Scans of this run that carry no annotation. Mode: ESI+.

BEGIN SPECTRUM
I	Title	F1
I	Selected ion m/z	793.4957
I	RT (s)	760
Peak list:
793.494  37
790.617  10
789.619  21
739.524  7
606.551  8
605.549  10
604.535  6
603.531  12
459.250  5
341.307  7
340.291  11
339.289  31
337.272  6
198.974  27
185.077  22
184.073  100
176.994  5
125.000  5
END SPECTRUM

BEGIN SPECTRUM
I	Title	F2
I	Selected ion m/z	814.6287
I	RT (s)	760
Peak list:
814.634  10
812.657  8
812.595  6
811.595  11
810.591  11
752.525  3
629.542  3
628.539  13
627.531  42
626.516  3
341.302  13
267.266  3
207.998  5
185.075  8
184.073  100
175.114  3
146.982  5
125.001  4
END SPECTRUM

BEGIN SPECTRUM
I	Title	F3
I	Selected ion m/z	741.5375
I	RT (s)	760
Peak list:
730.526  3
726.494  4
704.529  5
600.509  8
599.508  11
553.512  6
552.505  45
551.502  100
449.276  4
314.274  5
313.270  10
240.241  4
239.235  9
195.000  9
185.079  3
184.075  26
120.965  5
95.086  4
END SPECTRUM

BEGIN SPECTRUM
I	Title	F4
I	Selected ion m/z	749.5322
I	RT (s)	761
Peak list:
747.602  14
746.600  21
746.491  13
745.487  9
609.513  9
579.526  11
578.519  34
577.519  72
570.453  8
547.477  10
388.261  14
361.276  20
339.285  7
195.000  10
185.074  9
184.072  100
146.982  21
121.098  7
END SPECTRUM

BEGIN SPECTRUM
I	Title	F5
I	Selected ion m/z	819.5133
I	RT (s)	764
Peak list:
819.514  27
816.696  10
816.654  12
815.690  12
815.649  10
760.587  14
629.543  17
628.536  60
627.530  84
463.216  10
363.290  10
341.302  35
285.281  9
198.974  32
195.004  35
186.074  11
184.073  100
146.980  21
END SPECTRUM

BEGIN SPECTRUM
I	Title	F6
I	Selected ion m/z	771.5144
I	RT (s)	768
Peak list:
771.516  88
769.571  5
768.568  5
756.548  4
599.499  6
580.525  9
579.524  23
578.521  50
577.518  29
339.283  4
313.277  5
239.239  5
196.006  4
195.004  100
185.075  7
184.074  78
146.980  8
95.084  5
END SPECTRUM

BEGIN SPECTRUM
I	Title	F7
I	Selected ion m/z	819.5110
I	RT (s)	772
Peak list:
819.511  61
816.711  8
815.695  7
760.573  8
752.522  11
629.534  7
628.532  17
627.537  36
537.258  8
515.282  10
463.224  14
341.302  22
327.227  10
216.985  13
198.975  36
195.001  8
185.077  16
184.072  100
END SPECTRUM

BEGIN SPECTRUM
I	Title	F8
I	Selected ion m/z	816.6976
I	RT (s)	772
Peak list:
814.633  11
814.523  3
813.685  7
813.611  9
812.633  9
628.535  10
627.534  19
537.253  3
463.208  4
342.302  3
341.304  15
327.226  4
216.984  3
198.973  12
186.078  7
185.076  6
184.073  100
146.981  4
END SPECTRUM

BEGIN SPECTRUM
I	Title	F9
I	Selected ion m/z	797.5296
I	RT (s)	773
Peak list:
797.532  83
794.606  11
794.500  19
793.499  18
655.565  16
606.547  9
605.539  31
604.537  49
603.531  16
340.293  9
339.286  15
265.255  14
198.974  12
196.007  9
195.002  96
184.075  100
176.995  10
146.982  12
END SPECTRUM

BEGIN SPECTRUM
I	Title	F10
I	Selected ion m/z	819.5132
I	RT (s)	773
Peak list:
819.512  52
815.632  7
808.571  7
760.577  9
752.508  6
628.532  10
627.533  29
515.271  9
463.210  9
363.294  7
342.304  12
341.303  17
327.227  6
198.973  37
195.002  16
185.077  6
184.074  100
146.984  6
END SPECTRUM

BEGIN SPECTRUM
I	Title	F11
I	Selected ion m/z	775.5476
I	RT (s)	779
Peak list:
775.537  8
773.607  16
773.532  21
772.628  16
772.515  30
771.505  24
761.587  7
719.445  9
604.535  12
603.534  23
595.468  9
573.484  8
339.288  14
195.004  38
185.073  10
184.073  100
146.984  20
137.132  10
END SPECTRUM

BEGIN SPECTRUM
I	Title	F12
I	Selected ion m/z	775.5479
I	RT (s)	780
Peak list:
773.618  20
773.518  16
772.617  19
772.521  25
771.505  24
761.592  8
760.591  9
604.540  7
603.537  15
577.523  9
339.288  7
196.004  7
195.004  39
185.078  12
184.074  100
146.982  33
124.999  10
123.116  7
END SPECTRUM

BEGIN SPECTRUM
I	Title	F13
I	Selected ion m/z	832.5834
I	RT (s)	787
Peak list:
832.577  54
830.556  5
829.556  12
828.544  8
812.602  6
208.000  5
185.074  10
184.073  100
146.980  15
END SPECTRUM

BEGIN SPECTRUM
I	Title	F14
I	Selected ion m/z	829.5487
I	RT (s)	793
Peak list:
829.559  14
826.662  11
784.559  4
782.570  4
650.577  5
647.481  4
646.471  4
645.482  6
184.073  100
146.981  14
125.000  6
END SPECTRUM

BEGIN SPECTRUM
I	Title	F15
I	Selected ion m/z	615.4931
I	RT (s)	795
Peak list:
615.493  100
337.269  3
END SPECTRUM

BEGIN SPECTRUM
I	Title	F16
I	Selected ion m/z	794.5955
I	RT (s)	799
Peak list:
794.590  38
792.489  18
791.526  9
790.536  22
782.568  12
606.560  14
605.548  12
604.538  33
603.534  88
342.308  12
341.303  24
340.292  27
339.287  100
247.243  10
195.002  30
184.072  81
167.979  9
146.984  11
END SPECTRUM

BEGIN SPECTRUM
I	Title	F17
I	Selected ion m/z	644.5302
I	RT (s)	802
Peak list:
644.528  100
642.514  40
641.508  54
327.285  11
END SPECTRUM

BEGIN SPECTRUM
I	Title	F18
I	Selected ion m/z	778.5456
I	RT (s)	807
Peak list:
778.538  18
776.567  4
775.570  6
774.532  3
641.514  5
591.536  8
390.273  4
386.277  3
342.316  6
341.303  6
340.290  4
339.289  19
185.076  5
184.073  100
166.062  3
146.982  12
125.001  4
98.982  3
END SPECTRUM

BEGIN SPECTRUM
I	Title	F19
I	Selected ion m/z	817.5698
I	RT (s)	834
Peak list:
815.688  12
815.639  8
814.629  8
813.619  6
808.569  5
806.560  8
805.566  6
804.550  10
756.551  4
725.544  4
645.493  4
629.555  6
621.480  5
341.300  5
185.076  9
184.073  100
146.982  17
124.998  3
END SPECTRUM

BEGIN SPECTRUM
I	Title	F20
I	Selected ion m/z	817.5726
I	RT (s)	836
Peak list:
817.583  6
815.695  7
815.648  4
814.628  14
813.613  6
808.582  7
806.553  10
805.555  7
804.545  17
761.482  4
756.546  6
752.523  7
625.512  5
569.450  6
185.077  6
184.073  100
146.982  12
125.003  12
END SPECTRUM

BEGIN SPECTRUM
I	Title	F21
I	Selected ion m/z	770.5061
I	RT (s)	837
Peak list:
770.500  9
768.495  43
767.546  7
766.544  10
756.555  12
752.515  8
730.537  7
627.526  5
626.521  8
625.518  8
577.520  5
185.987  8
185.076  7
184.073  100
167.980  15
146.983  12
125.001  7
124.938  5
END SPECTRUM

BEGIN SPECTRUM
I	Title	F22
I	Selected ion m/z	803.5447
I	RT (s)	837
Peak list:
746.478  3
745.475  7
622.491  5
621.484  11
599.504  3
185.075  3
184.074  100
146.982  7
END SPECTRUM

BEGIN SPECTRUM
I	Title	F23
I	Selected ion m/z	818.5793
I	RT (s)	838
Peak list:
816.706  6
816.588  7
816.546  10
815.681  8
815.632  11
814.685  6
814.622  9
805.563  9
804.552  11
753.503  5
671.503  5
629.552  6
621.480  6
186.080  7
185.075  13
184.073  100
167.973  5
146.982  22
END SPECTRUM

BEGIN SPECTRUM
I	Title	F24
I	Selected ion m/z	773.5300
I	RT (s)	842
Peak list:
773.529  20
771.576  12
771.509  7
770.563  16
770.500  13
769.500  11
746.509  5
740.512  5
631.513  7
385.275  7
279.271  5
185.077  11
184.074  100
164.006  13
146.982  13
145.996  5
125.002  7
120.967  4
END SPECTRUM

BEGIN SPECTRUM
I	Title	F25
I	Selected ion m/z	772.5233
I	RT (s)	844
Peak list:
772.522  45
770.567  17
770.501  13
769.484  16
768.492  20
729.486  6
631.511  5
621.490  5
443.244  5
203.175  8
185.077  7
184.073  100
171.118  6
167.980  9
164.009  13
146.981  8
124.999  5
120.966  7
END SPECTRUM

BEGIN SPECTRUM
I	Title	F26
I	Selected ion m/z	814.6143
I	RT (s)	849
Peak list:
812.612  20
812.546  37
811.597  16
810.595  10
805.564  4
804.552  9
631.574  4
627.515  4
605.549  4
443.236  4
267.265  3
207.998  28
185.075  14
184.073  100
146.983  11
135.120  3
124.999  6
120.968  7
END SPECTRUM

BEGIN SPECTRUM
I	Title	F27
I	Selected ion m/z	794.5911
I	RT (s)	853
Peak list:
794.595  16
792.587  11
791.569  9
786.615  4
783.575  10
782.568  12
725.557  10
666.479  5
622.491  4
621.485  6
607.551  11
606.552  27
605.548  35
542.490  7
341.305  5
185.075  12
184.073  100
146.982  14
END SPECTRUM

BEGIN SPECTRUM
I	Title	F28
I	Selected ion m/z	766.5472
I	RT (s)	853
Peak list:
764.530  7
763.599  11
762.594  12
727.565  4
726.561  6
725.556  12
626.525  4
625.518  10
577.514  4
542.493  5
339.285  5
265.255  3
185.076  10
184.073  100
167.980  3
164.007  4
146.982  15
124.998  4
END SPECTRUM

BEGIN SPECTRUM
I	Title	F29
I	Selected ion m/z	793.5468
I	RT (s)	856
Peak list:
793.546  5
791.568  7
790.568  9
789.610  5
782.575  6
726.557  8
725.550  12
666.486  8
607.559  7
606.556  23
605.549  36
543.488  5
542.486  11
339.287  5
186.077  4
185.078  15
184.074  100
146.982  6
END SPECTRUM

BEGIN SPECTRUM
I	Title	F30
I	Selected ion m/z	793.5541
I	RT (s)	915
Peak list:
791.573  10
790.561  16
789.616  21
783.572  18
782.561  15
745.461  9
725.555  14
667.484  8
622.473  6
621.479  10
607.557  6
606.552  28
605.551  31
265.248  6
186.082  7
185.076  13
184.073  100
146.982  9
END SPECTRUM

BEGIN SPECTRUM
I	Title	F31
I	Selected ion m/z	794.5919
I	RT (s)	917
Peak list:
792.585  18
791.595  7
790.580  8
786.603  5
784.582  5
783.568  21
782.560  22
745.482  5
725.550  7
621.491  7
606.554  19
605.547  14
599.504  5
542.492  11
185.077  5
184.073  100
146.980  14
125.001  12
END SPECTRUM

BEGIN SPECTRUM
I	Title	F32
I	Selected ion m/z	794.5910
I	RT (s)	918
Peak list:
794.600  7
792.584  11
791.569  6
790.593  4
783.568  9
782.569  17
746.480  3
725.551  6
621.476  8
606.545  20
605.550  13
542.481  6
340.285  3
185.076  6
184.074  100
146.981  9
124.998  5
109.101  3
END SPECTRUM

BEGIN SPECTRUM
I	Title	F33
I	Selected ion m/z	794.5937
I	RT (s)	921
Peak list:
794.598  9
792.587  10
791.618  6
790.579  4
784.575  6
783.579  11
782.566  13
726.561  4
725.552  9
621.476  7
606.556  11
605.550  10
599.502  6
542.487  6
185.078  10
184.074  100
146.981  13
125.000  7
END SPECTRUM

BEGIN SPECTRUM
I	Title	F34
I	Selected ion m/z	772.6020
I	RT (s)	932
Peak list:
770.575  22
768.560  5
756.545  5
740.509  4
734.574  4
631.492  4
387.294  4
186.074  4
185.074  9
184.074  100
146.978  4
124.999  5
END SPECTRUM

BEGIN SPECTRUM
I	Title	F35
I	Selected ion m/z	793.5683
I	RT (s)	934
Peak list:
793.565  4
791.571  5
790.624  5
790.554  5
789.608  7
783.573  6
782.563  11
745.475  3
622.487  2
621.485  4
606.552  7
605.548  10
185.076  12
184.073  100
146.983  4
125.001  3
END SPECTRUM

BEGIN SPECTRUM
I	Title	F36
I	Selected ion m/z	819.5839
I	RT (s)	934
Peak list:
817.593  16
816.705  6
816.572  8
815.692  9
815.622  7
808.581  17
806.560  6
805.561  10
804.549  21
771.507  6
771.467  9
746.485  7
745.470  7
647.503  13
622.495  8
185.078  17
184.072  100
146.984  9
END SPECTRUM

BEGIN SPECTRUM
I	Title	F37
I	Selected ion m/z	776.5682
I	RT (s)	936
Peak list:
776.568  11
774.585  5
773.613  5
773.502  4
772.603  4
754.517  4
728.519  9
726.559  4
725.544  4
605.555  4
573.482  3
387.277  3
185.076  6
184.073  100
164.012  5
146.979  11
125.000  6
121.101  5
END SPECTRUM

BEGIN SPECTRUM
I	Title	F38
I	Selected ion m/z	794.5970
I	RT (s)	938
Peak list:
794.604  11
792.589  12
791.573  5
790.571  4
783.566  5
782.570  11
728.509  3
621.479  4
607.552  5
606.550  8
605.549  9
599.509  3
543.496  3
186.077  5
185.074  6
184.074  100
146.982  11
124.998  5
END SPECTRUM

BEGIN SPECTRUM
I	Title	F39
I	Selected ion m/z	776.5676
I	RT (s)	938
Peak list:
776.571  15
774.601  12
773.606  6
773.525  6
772.532  6
728.506  6
725.565  9
635.546  6
605.546  7
416.286  8
387.291  11
361.272  6
185.078  13
184.073  100
164.007  6
146.981  15
END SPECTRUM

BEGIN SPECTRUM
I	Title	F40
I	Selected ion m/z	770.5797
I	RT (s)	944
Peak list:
770.572  13
768.586  8
767.574  4
766.569  5
754.532  6
734.567  3
733.559  4
732.563  6
729.526  10
728.517  11
707.551  4
706.542  7
627.536  4
185.076  8
184.073  100
146.982  12
124.999  6
98.983  3
END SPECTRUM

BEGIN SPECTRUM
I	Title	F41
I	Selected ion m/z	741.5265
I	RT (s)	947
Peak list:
738.485  10
737.572  5
732.548  8
729.520  8
728.510  19
695.456  7
682.485  6
670.447  5
602.518  20
601.516  41
599.502  9
571.459  7
550.500  5
523.473  7
279.266  5
184.073  100
164.009  6
146.982  18
END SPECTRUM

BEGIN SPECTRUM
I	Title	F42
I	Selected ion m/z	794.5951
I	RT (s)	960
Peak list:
794.596  4
792.587  11
790.615  3
783.575  3
755.523  3
728.515  3
652.528  4
651.531  3
607.550  3
606.556  8
605.547  22
545.448  3
265.255  3
186.078  3
185.075  4
184.073  100
146.982  8
125.001  4
END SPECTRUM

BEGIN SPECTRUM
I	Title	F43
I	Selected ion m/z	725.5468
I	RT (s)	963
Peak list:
725.550  29
669.448  17
666.485  10
587.536  8
586.529  11
585.522  39
583.517  11
545.453  15
543.494  11
542.492  19
523.478  13
484.287  7
364.261  17
361.271  15
330.276  10
203.180  6
184.073  100
146.981  22
END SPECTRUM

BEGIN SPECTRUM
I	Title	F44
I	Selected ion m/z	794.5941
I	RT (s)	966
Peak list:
792.588  14
790.611  3
782.552  3
780.548  9
759.587  3
754.533  2
728.520  3
652.535  4
651.538  11
607.555  4
606.554  12
605.551  24
341.307  2
339.286  5
185.078  5
184.074  100
146.982  8
125.000  5
END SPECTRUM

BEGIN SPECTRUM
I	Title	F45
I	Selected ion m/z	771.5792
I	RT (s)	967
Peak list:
771.571  7
769.584  6
768.570  5
761.597  3
760.585  3
759.564  5
758.569  18
755.542  6
754.534  12
732.557  4
728.522  3
628.546  3
597.484  4
571.473  4
185.078  7
184.074  100
146.982  17
125.003  3
END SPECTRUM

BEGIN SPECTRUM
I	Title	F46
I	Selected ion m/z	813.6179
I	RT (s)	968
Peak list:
813.618  7
811.667  3
811.600  5
810.595  15
809.590  10
780.553  2
628.539  6
627.530  10
208.000  3
185.076  7
184.074  100
146.982  5
END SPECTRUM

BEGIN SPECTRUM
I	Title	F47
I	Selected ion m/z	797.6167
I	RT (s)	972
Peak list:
797.624  12
795.608  8
794.611  10
794.535  3
781.544  4
780.553  8
759.565  4
758.560  4
754.574  3
728.512  3
648.523  3
607.563  9
606.550  13
605.551  17
195.005  5
185.074  6
184.073  100
146.981  8
END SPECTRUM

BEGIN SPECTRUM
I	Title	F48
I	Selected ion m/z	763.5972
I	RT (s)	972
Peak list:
761.584  8
760.577  20
759.573  31
186.078  5
185.077  18
184.074  100
125.000  3
END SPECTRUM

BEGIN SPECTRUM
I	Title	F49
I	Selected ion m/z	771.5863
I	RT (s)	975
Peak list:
771.583  3
769.580  5
768.576  7
767.578  7
760.572  3
759.571  13
758.567  22
755.528  4
754.527  5
732.547  2
721.463  3
597.488  4
576.506  4
575.501  5
185.077  7
184.074  100
146.982  18
125.000  4
END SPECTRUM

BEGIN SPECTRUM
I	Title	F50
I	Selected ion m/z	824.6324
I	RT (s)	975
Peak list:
822.644  18
822.510  12
821.623  8
821.520  5
780.551  6
756.537  7
755.532  9
754.524  12
728.500  5
695.446  6
572.467  5
571.471  8
549.492  12
198.980  6
186.079  6
185.075  8
184.073  100
146.982  20
END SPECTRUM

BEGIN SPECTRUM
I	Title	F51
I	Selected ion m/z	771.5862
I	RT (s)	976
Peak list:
769.575  5
768.578  8
767.578  8
760.568  3
759.570  13
758.568  24
754.540  4
628.526  3
627.537  3
598.486  3
597.481  4
576.506  3
575.504  4
186.079  3
185.076  10
184.073  100
146.982  17
125.002  4
END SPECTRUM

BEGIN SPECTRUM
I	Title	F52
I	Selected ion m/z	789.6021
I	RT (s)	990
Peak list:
789.610  7
787.598  12
786.595  21
785.585  13
780.552  2
605.544  4
186.078  3
185.076  11
184.073  100
146.981  6
125.000  4
END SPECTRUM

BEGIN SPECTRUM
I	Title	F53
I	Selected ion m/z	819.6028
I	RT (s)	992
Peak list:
819.611  14
816.701  7
816.558  5
815.637  6
806.562  6
788.545  5
780.551  7
759.567  8
758.570  16
755.537  6
754.542  11
576.511  5
571.468  5
198.975  5
185.077  14
184.074  100
146.981  23
124.999  8
END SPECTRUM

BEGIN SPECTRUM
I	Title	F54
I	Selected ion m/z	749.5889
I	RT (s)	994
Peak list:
749.587  13
747.572  7
746.580  7
746.495  3
745.587  8
611.535  7
609.527  5
607.550  3
606.554  7
605.548  15
387.289  4
361.274  4
186.080  6
185.075  13
184.073  100
146.981  4
125.000  3
120.965  2
END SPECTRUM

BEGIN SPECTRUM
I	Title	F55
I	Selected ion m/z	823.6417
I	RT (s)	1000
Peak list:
823.642  18
821.614  4
821.535  12
820.613  6
819.611  4
807.591  5
806.569  6
767.570  4
766.569  14
755.541  5
754.528  9
728.526  4
695.458  7
571.471  10
185.077  7
184.074  100
146.982  9
125.000  5
END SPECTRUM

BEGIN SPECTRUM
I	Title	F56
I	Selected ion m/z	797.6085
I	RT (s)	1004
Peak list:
797.606  11
795.594  2
794.592  5
793.594  7
788.556  2
653.551  3
605.551  2
186.077  2
185.076  9
184.073  100
146.982  6
125.001  3
END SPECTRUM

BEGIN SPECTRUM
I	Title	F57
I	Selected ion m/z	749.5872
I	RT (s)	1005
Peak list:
749.588  11
747.576  6
746.583  5
745.595  5
740.561  3
612.539  3
611.534  3
607.549  3
606.554  5
605.552  11
549.480  2
361.274  3
339.285  2
186.074  2
185.076  10
184.073  100
146.981  2
125.000  4
END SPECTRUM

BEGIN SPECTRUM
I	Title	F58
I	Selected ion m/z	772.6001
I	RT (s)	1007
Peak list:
770.565  11
769.560  25
768.556  24
758.566  8
635.537  5
629.535  23
628.537  53
627.536  52
385.271  4
342.307  9
341.305  11
330.276  7
185.074  8
184.073  100
146.984  10
125.002  4
109.101  4
105.070  5
END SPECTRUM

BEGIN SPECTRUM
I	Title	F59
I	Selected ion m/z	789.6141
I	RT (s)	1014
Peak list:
789.621  3
787.598  7
786.592  12
785.588  14
729.486  2
649.515  3
605.543  4
186.079  3
185.076  9
184.074  100
164.007  2
146.982  2
END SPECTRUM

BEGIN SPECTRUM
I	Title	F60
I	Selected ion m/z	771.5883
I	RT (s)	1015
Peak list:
771.588  7
769.555  17
768.558  22
767.575  13
759.575  4
758.568  8
629.546  10
628.535  26
627.533  39
342.310  5
341.305  13
330.276  4
186.078  3
185.076  8
184.073  100
146.981  8
125.001  4
123.117  3
END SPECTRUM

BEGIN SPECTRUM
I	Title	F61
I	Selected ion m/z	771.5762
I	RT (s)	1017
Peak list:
771.578  4
769.565  11
768.567  22
767.573  9
759.576  3
758.566  6
756.543  3
754.529  4
629.543  4
628.536  29
627.534  40
342.307  4
341.306  9
185.076  8
184.073  100
146.983  12
125.000  4
95.085  3
END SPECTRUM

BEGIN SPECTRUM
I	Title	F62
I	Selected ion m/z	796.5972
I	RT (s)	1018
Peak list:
796.595  22
794.591  2
793.593  5
792.590  5
784.588  2
780.551  2
185.076  6
184.075  100
146.982  5
125.000  5
END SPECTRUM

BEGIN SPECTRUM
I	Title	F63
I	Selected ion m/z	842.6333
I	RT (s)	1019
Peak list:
842.626  10
840.588  10
839.540  8
812.529  7
806.575  12
785.665  5
785.586  12
784.583  29
780.544  6
654.555  14
653.543  8
208.008  6
185.077  8
184.074  100
146.983  19
124.997  6
END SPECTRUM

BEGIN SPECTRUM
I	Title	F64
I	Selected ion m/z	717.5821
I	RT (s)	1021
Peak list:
717.585  11
578.530  3
577.512  3
186.075  3
185.076  8
184.073  100
135.118  4
125.001  4
END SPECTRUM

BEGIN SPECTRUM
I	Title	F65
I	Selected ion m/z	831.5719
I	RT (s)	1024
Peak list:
808.557  4
806.566  8
796.509  6
775.594  5
774.515  10
773.509  11
747.491  5
650.518  5
649.514  18
648.502  4
647.488  5
627.538  7
623.501  4
207.997  8
185.076  5
184.073  100
146.980  12
125.002  5
END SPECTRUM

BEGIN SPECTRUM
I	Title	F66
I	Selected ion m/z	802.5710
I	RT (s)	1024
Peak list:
802.567  13
800.597  14
800.556  14
799.623  11
798.604  10
796.591  7
796.508  8
780.552  16
747.491  19
624.498  9
623.505  41
601.517  29
226.947  11
185.078  17
184.073  100
165.163  9
146.981  85
125.000  8
END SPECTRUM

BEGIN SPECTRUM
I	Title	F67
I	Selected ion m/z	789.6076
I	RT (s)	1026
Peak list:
787.596  10
786.591  19
785.586  25
729.479  2
606.553  3
605.546  11
604.541  6
603.532  9
186.077  5
185.076  14
184.074  100
146.980  3
END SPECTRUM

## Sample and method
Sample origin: Homo sapiens
Instrument: maXis
This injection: clinical group: cystic fibrosis; material: lung tissue; extract: ethyl acetate:methanol:water 2:2:1
Title: Cystic Fibrosis Human lung tissue
